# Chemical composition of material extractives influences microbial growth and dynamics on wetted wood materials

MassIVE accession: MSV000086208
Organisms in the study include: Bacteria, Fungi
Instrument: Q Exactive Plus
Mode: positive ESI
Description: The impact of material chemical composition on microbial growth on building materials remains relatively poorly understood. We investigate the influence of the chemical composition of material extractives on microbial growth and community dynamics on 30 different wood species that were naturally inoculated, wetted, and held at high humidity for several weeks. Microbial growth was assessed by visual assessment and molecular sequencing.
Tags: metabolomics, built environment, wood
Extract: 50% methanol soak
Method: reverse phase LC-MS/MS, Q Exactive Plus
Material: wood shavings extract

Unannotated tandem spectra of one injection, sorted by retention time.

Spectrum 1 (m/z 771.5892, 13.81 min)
```text
    {75.026, 7%}
    {149.045, 49%}
    {286.219, 10%}
    {328.265, 15%}
    {360.237, 100%}
    {361.240, 15%}
```

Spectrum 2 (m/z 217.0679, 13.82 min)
```text
    {74.917, 13%}
    {83.049, 16%}
    {103.143, 14%}
    {111.044, 60%}
    {155.070, 100%}
    {157.193, 14%}
    {173.081, 98%}
    {197.839, 15%}
```

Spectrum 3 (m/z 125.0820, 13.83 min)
```text
    {110.898, 11%}
    {125.082, 100%}
```

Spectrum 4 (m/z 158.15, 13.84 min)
```text
    {64.892, 2%}
    {81.033, 7%}
    {102.091, 25%}
    {158.154, 100%}
```

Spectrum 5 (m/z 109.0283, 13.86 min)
```text
    {53.039, 9%}
    {67.054, 6%}
    {81.033, 100%}
```

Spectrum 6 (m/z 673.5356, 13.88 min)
```text
    {75.026, 100%}
    {93.036, 6%}
    {117.073, 31%}
    {286.219, 20%}
    {304.230, 9%}
    {328.266, 9%}
```

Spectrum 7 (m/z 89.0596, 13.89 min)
```text
    {70.065, 100%}
    {72.044, 77%}
    {72.081, 69%}
    {81.947, 52%}
```

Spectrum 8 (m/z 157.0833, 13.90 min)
```text
    {50.366, 1%}
    {54.789, 2%}
    {56.654, 1%}
    {63.080, 2%}
    {102.091, 21%}
    {157.083, 100%}
```

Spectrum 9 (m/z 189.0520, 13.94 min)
```text
    {69.045, 43%}
    {71.095, 6%}
    {103.955, 12%}
    {149.023, 100%}
    {173.083, 9%}
```

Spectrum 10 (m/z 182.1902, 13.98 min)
```text
    {54.019, 2%}
    {57.934, 2%}
    {95.049, 3%}
    {98.984, 7%}
    {113.964, 5%}
    {134.840, 3%}
    {140.952, 3%}
    {152.084, 3%}
    {166.985, 4%}
    {182.190, 100%}
```

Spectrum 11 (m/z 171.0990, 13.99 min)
```text
    {64.898, 6%}
    {72.044, 10%}
    {89.071, 16%}
    {112.996, 7%}
    {129.093, 7%}
    {171.099, 100%}
```

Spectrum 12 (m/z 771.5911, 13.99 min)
```text
    {75.026, 5%}
    {149.045, 45%}
    {167.055, 7%}
    {286.218, 11%}
    {328.267, 10%}
    {360.238, 100%}
    {361.239, 12%}
```

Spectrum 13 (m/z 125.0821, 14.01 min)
```text
    {52.044, 5%}
    {63.035, 6%}
    {66.095, 6%}
    {73.925, 6%}
    {83.061, 7%}
    {125.082, 100%}
```

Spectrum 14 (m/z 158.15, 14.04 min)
```text
    {55.041, 2%}
    {57.070, 2%}
    {75.026, 2%}
    {81.033, 8%}
    {90.976, 2%}
    {102.091, 31%}
    {108.080, 2%}
    {132.034, 2%}
    {134.039, 2%}
    {158.154, 100%}
```

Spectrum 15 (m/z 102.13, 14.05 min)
```text
    {58.065, 4%}
    {59.060, 21%}
    {60.044, 2%}
    {74.096, 12%}
    {102.128, 100%}
```

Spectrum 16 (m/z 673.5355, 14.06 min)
```text
    {75.026, 100%}
    {93.036, 7%}
    {117.073, 33%}
    {286.220, 20%}
    {304.230, 6%}
    {328.266, 9%}
```

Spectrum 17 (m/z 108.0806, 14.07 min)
```text
    {53.039, 5%}
    {81.033, 59%}
    {93.057, 8%}
    {108.081, 100%}
```

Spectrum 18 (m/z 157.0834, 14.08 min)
```text
    {77.930, 2%}
    {102.091, 13%}
    {115.964, 4%}
    {157.083, 100%}
```

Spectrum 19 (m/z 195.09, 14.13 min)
```text
    {81.033, 100%}
    {89.059, 6%}
    {109.028, 36%}
    {113.060, 4%}
    {127.039, 5%}
    {135.044, 6%}
    {141.054, 3%}
```

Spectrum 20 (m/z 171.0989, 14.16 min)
```text
    {72.044, 10%}
    {89.071, 21%}
    {124.056, 5%}
    {137.173, 5%}
    {145.173, 6%}
    {171.099, 100%}
```

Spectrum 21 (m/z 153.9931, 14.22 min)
```text
    {70.991, 4%}
    {71.940, 40%}
    {72.937, 4%}
    {79.997, 52%}
    {80.995, 8%}
    {84.994, 3%}
    {89.002, 46%}
    {90.001, 19%}
    {92.006, 26%}
    {96.009, 4%}
    {98.007, 4%}
    {100.957, 8%}
    {101.011, 44%}
    {102.010, 4%}
    {112.018, 4%}
    {112.967, 48%}
    {113.963, 21%}
    {117.959, 100%}
    {118.960, 3%}
    {119.957, 22%}
    {135.970, 21%}
    {140.975, 21%}
```

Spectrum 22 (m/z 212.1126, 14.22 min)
```text
    {54.084, 7%}
    {66.014, 6%}
    {81.033, 100%}
    {84.959, 12%}
    {88.952, 32%}
    {91.063, 7%}
    {109.028, 59%}
    {130.933, 41%}
    {141.055, 10%}
    {145.897, 7%}
    {149.059, 10%}
    {171.100, 32%}
    {195.086, 8%}
    {200.818, 9%}
```

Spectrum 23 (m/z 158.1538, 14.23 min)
```text
    {74.937, 3%}
    {76.933, 16%}
    {81.033, 11%}
    {102.091, 26%}
    {115.964, 11%}
    {116.968, 3%}
    {117.959, 70%}
    {158.154, 100%}
```

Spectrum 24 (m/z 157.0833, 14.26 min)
```text
    {74.937, 25%}
    {97.953, 5%}
    {102.091, 9%}
    {115.964, 100%}
    {157.083, 42%}
```

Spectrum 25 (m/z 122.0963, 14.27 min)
```text
    {56.965, 42%}
    {61.007, 93%}
    {70.013, 100%}
    {77.020, 4%}
    {79.018, 31%}
    {86.026, 4%}
    {122.096, 12%}
```

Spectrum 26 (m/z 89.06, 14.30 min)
```text
    {61.029, 14%}
    {70.065, 72%}
    {72.044, 100%}
    {72.081, 65%}
```

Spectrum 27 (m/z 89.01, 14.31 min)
```text
    {55.957, 19%}
    {70.065, 100%}
    {72.044, 94%}
    {72.081, 29%}
```

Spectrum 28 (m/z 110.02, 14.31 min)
```text
    {56.965, 7%}
    {61.007, 20%}
    {65.992, 4%}
    {68.993, 6%}
    {70.012, 15%}
    {71.940, 38%}
    {72.937, 43%}
    {74.938, 4%}
    {77.999, 41%}
    {78.999, 71%}
    {81.033, 17%}
    {83.997, 9%}
    {87.004, 31%}
    {88.004, 100%}
    {97.009, 6%}
    {97.954, 5%}
    {98.961, 22%}
    {110.021, 4%}
```

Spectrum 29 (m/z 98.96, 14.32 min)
```text
    {56.965, 100%}
    {78.999, 20%}
    {88.004, 69%}
    {98.961, 13%}
```

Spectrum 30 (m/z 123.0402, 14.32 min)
```text
    {56.965, 46%}
    {61.007, 98%}
    {70.013, 100%}
    {77.020, 4%}
    {79.018, 30%}
    {86.026, 3%}
```

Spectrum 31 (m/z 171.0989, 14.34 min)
```text
    {69.070, 5%}
    {71.952, 4%}
    {72.044, 4%}
    {72.937, 38%}
    {84.960, 13%}
    {88.932, 4%}
    {88.953, 100%}
    {89.071, 6%}
    {89.940, 14%}
    {98.961, 29%}
    {99.948, 11%}
    {109.959, 4%}
    {112.967, 4%}
    {113.964, 5%}
    {116.972, 14%}
    {128.951, 15%}
    {129.958, 15%}
    {129.979, 5%}
    {130.008, 17%}
    {130.966, 52%}
    {139.988, 13%}
    {171.099, 48%}
```

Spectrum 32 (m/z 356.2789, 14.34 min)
```text
    {84.959, 4%}
    {118.078, 15%}
    {159.116, 3%}
    {160.125, 5%}
    {161.096, 100%}
    {176.119, 31%}
    {176.900, 13%}
    {177.091, 43%}
    {177.123, 4%}
    {188.901, 11%}
    {204.895, 11%}
    {206.911, 10%}
    {232.890, 46%}
    {249.185, 85%}
    {250.188, 4%}
    {250.901, 12%}
```

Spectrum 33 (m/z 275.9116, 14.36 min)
```text
    {51.044, 5%}
    {75.026, 32%}
    {84.960, 15%}
    {98.961, 7%}
    {100.949, 7%}
    {157.050, 29%}
    {188.024, 15%}
    {189.021, 60%}
    {192.940, 100%}
    {194.937, 17%}
    {206.035, 9%}
    {207.032, 31%}
    {210.951, 31%}
    {243.058, 8%}
    {264.898, 8%}
```

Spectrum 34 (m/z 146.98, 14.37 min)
```text
    {64.927, 14%}
    {74.007, 5%}
    {100.075, 6%}
    {105.954, 100%}
    {106.004, 8%}
    {123.964, 34%}
    {124.015, 24%}
    {133.960, 7%}
    {146.980, 4%}
```

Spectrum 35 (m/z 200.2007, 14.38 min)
```text
    {55.935, 8%}
    {69.070, 4%}
    {70.958, 12%}
    {76.933, 4%}
    {84.960, 4%}
    {89.940, 3%}
    {96.961, 23%}
    {107.951, 10%}
    {113.964, 10%}
    {115.979, 4%}
    {117.935, 16%}
    {117.959, 100%}
    {126.025, 8%}
    {128.951, 76%}
    {135.031, 5%}
    {135.945, 13%}
    {137.964, 15%}
    {141.935, 3%}
    {141.959, 4%}
    {158.961, 15%}
    {159.946, 9%}
    {200.201, 16%}
```

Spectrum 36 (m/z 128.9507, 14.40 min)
```text
    {70.942, 4%}
    {71.940, 7%}
    {76.001, 7%}
    {77.001, 9%}
    {85.007, 9%}
    {86.006, 6%}
    {89.008, 3%}
    {89.060, 5%}
    {98.014, 4%}
    {109.969, 6%}
    {111.968, 57%}
    {112.967, 100%}
    {125.984, 4%}
    {126.982, 4%}
```

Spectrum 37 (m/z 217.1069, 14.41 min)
```text
    {83.049, 19%}
    {84.960, 4%}
    {101.060, 5%}
    {111.044, 44%}
    {129.070, 4%}
    {131.002, 10%}
    {133.929, 17%}
    {134.953, 4%}
    {135.926, 30%}
    {137.965, 3%}
    {155.070, 100%}
    {173.081, 86%}
    {199.096, 10%}
    {217.106, 91%}
```

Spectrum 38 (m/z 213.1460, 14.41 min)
```text
    {81.033, 17%}
    {83.930, 5%}
    {84.938, 6%}
    {84.960, 36%}
    {88.953, 19%}
    {96.961, 5%}
    {109.028, 5%}
    {113.940, 10%}
    {113.964, 15%}
    {125.059, 4%}
    {125.964, 50%}
    {125.986, 6%}
    {126.972, 5%}
    {128.950, 27%}
    {130.933, 10%}
    {130.958, 15%}
    {131.930, 100%}
    {131.951, 11%}
    {132.003, 6%}
    {137.964, 32%}
    {154.967, 40%}
    {213.146, 34%}
```

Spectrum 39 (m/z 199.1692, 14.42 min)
```text
    {55.935, 7%}
    {69.070, 8%}
    {70.958, 17%}
    {78.997, 9%}
    {88.968, 7%}
    {89.940, 8%}
    {96.961, 22%}
    {106.992, 13%}
    {107.950, 8%}
    {113.964, 7%}
    {114.971, 5%}
    {115.964, 12%}
    {116.961, 5%}
    {117.935, 20%}
    {117.959, 36%}
    {126.025, 11%}
    {128.951, 100%}
    {135.031, 13%}
    {135.945, 17%}
    {158.003, 12%}
    {158.154, 6%}
    {158.961, 18%}
```

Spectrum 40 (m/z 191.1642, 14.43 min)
```text
    {57.070, 4%}
    {59.049, 26%}
    {105.963, 100%}
    {110.008, 11%}
    {113.964, 5%}
    {125.964, 11%}
    {137.964, 8%}
    {149.023, 14%}
    {149.953, 43%}
    {150.027, 4%}
```

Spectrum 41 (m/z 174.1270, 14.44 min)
```text
    {84.960, 15%}
    {104.009, 24%}
    {113.964, 13%}
    {122.019, 23%}
    {130.966, 9%}
    {132.003, 100%}
    {133.007, 9%}
    {133.927, 14%}
    {141.959, 8%}
    {150.014, 14%}
    {174.128, 19%}
```

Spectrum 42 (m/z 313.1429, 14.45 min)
```text
    {84.960, 7%}
    {91.054, 100%}
    {149.023, 46%}
    {174.900, 23%}
    {202.895, 25%}
    {220.906, 5%}
    {230.889, 36%}
    {248.901, 9%}
```

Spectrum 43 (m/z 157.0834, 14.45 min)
```text
    {56.965, 8%}
    {72.937, 6%}
    {74.938, 24%}
    {78.997, 9%}
    {97.953, 4%}
    {102.091, 6%}
    {106.992, 12%}
    {113.963, 11%}
    {114.965, 5%}
    {115.964, 100%}
    {157.083, 54%}
```

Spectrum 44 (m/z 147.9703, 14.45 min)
```text
    {59.049, 44%}
    {68.993, 9%}
    {73.065, 77%}
    {74.068, 4%}
    {77.020, 8%}
    {77.999, 21%}
    {82.996, 9%}
    {87.004, 11%}
    {93.033, 5%}
    {93.070, 4%}
    {104.009, 18%}
    {105.033, 9%}
    {105.963, 11%}
    {110.008, 12%}
    {111.968, 11%}
    {112.967, 10%}
    {113.964, 100%}
    {121.029, 21%}
    {122.019, 18%}
    {127.979, 5%}
    {132.003, 40%}
    {132.101, 5%}
```

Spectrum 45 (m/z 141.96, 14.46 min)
```text
    {56.965, 10%}
    {61.007, 77%}
    {70.013, 100%}
    {79.018, 39%}
    {100.957, 4%}
    {113.964, 5%}
```

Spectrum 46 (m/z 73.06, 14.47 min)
```text
    {51.704, 83%}
    {55.054, 100%}
    {56.324, 91%}
```

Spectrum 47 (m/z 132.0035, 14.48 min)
```text
    {72.937, 17%}
    {75.026, 6%}
    {78.999, 41%}
    {79.997, 19%}
    {83.997, 5%}
    {84.994, 3%}
    {87.004, 3%}
    {88.004, 48%}
    {89.002, 23%}
    {95.012, 3%}
    {98.961, 9%}
    {99.013, 3%}
    {100.014, 3%}
    {100.956, 3%}
    {113.964, 41%}
    {114.966, 10%}
    {115.964, 100%}
    {117.959, 48%}
```

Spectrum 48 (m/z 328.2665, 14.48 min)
```text
    {75.026, 73%}
    {83.010, 3%}
    {93.037, 6%}
    {98.984, 53%}
    {117.073, 7%}
    {124.046, 4%}
    {172.862, 5%}
    {190.872, 28%}
    {196.811, 4%}
    {208.883, 33%}
    {218.867, 61%}
    {236.878, 37%}
    {246.862, 100%}
    {263.878, 4%}
    {264.872, 39%}
    {286.220, 5%}
    {304.231, 6%}
```

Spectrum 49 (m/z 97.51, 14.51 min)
```text
    {53.083, 7%}
    {56.050, 23%}
    {56.965, 81%}
    {70.942, 7%}
    {72.937, 100%}
    {77.998, 37%}
    {87.004, 11%}
    {90.947, 51%}
```

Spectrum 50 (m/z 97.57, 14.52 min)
```text
    {56.050, 83%}
    {56.965, 100%}
    {57.959, 63%}
    {69.941, 54%}
    {72.937, 92%}
```

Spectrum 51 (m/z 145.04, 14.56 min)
```text
    {62.929, 17%}
    {63.004, 6%}
    {72.009, 9%}
    {78.997, 3%}
    {84.960, 8%}
    {100.076, 6%}
    {103.955, 100%}
    {104.009, 41%}
    {121.966, 32%}
    {122.019, 34%}
    {131.962, 7%}
```

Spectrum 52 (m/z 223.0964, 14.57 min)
```text
    {56.942, 3%}
    {72.937, 13%}
    {96.972, 3%}
    {97.969, 43%}
    {111.968, 4%}
    {113.964, 75%}
    {137.964, 8%}
    {139.963, 4%}
    {140.961, 5%}
    {141.959, 100%}
    {149.023, 44%}
    {159.969, 4%}
    {177.055, 4%}
    {182.962, 3%}
```

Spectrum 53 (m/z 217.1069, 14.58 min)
```text
    {72.937, 3%}
    {83.049, 22%}
    {89.060, 3%}
    {101.060, 12%}
    {111.044, 47%}
    {128.950, 11%}
    {133.928, 9%}
    {135.926, 4%}
    {155.070, 100%}
    {157.966, 3%}
    {158.974, 3%}
    {173.081, 79%}
    {174.085, 3%}
    {176.984, 7%}
    {199.096, 7%}
    {217.106, 71%}
```

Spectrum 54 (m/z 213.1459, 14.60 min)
```text
    {81.033, 11%}
    {84.960, 12%}
    {96.961, 8%}
    {109.028, 4%}
    {113.964, 8%}
    {125.964, 9%}
    {128.951, 28%}
    {130.933, 3%}
    {130.958, 4%}
    {131.930, 100%}
    {131.951, 7%}
    {137.965, 4%}
    {149.940, 3%}
    {154.967, 11%}
    {213.145, 24%}
```

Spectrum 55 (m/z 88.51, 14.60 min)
```text
    {52.756, 14%}
    {55.345, 14%}
    {70.065, 100%}
    {72.044, 72%}
```

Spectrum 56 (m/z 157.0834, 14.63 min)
```text
    {56.965, 18%}
    {69.070, 4%}
    {72.937, 19%}
    {74.938, 18%}
    {78.997, 24%}
    {95.085, 3%}
    {97.953, 3%}
    {97.992, 3%}
    {102.091, 11%}
    {106.992, 29%}
    {111.080, 2%}
    {111.968, 13%}
    {113.964, 23%}
    {114.966, 11%}
    {115.964, 82%}
    {121.101, 2%}
    {126.955, 3%}
    {157.084, 100%}
```

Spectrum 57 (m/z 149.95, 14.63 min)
```text
    {59.049, 59%}
    {68.993, 4%}
    {73.065, 96%}
    {74.068, 5%}
    {77.998, 6%}
    {80.992, 6%}
    {81.070, 4%}
    {82.013, 5%}
    {87.004, 5%}
    {93.070, 4%}
    {96.033, 6%}
    {104.008, 23%}
    {105.033, 5%}
    {105.963, 12%}
    {110.008, 17%}
    {111.968, 11%}
    {113.963, 100%}
    {121.028, 29%}
    {122.019, 21%}
    {127.979, 6%}
    {130.966, 6%}
    {132.003, 51%}
```

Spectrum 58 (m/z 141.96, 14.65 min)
```text
    {56.965, 10%}
    {61.007, 73%}
    {70.013, 100%}
    {79.018, 41%}
    {113.964, 7%}
```

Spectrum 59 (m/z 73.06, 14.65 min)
```text
    {54.323, 100%}
```

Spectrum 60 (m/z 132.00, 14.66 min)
```text
    {61.007, 3%}
    {70.012, 5%}
    {72.937, 92%}
    {73.065, 6%}
    {75.026, 12%}
    {77.998, 6%}
    {78.999, 40%}
    {79.997, 21%}
    {83.997, 5%}
    {84.994, 4%}
    {87.004, 4%}
    {88.004, 55%}
    {89.002, 24%}
    {90.948, 8%}
    {98.961, 7%}
    {104.008, 5%}
    {113.964, 100%}
    {114.966, 16%}
    {115.964, 96%}
    {117.959, 46%}
    {127.979, 4%}
    {129.980, 3%}
```
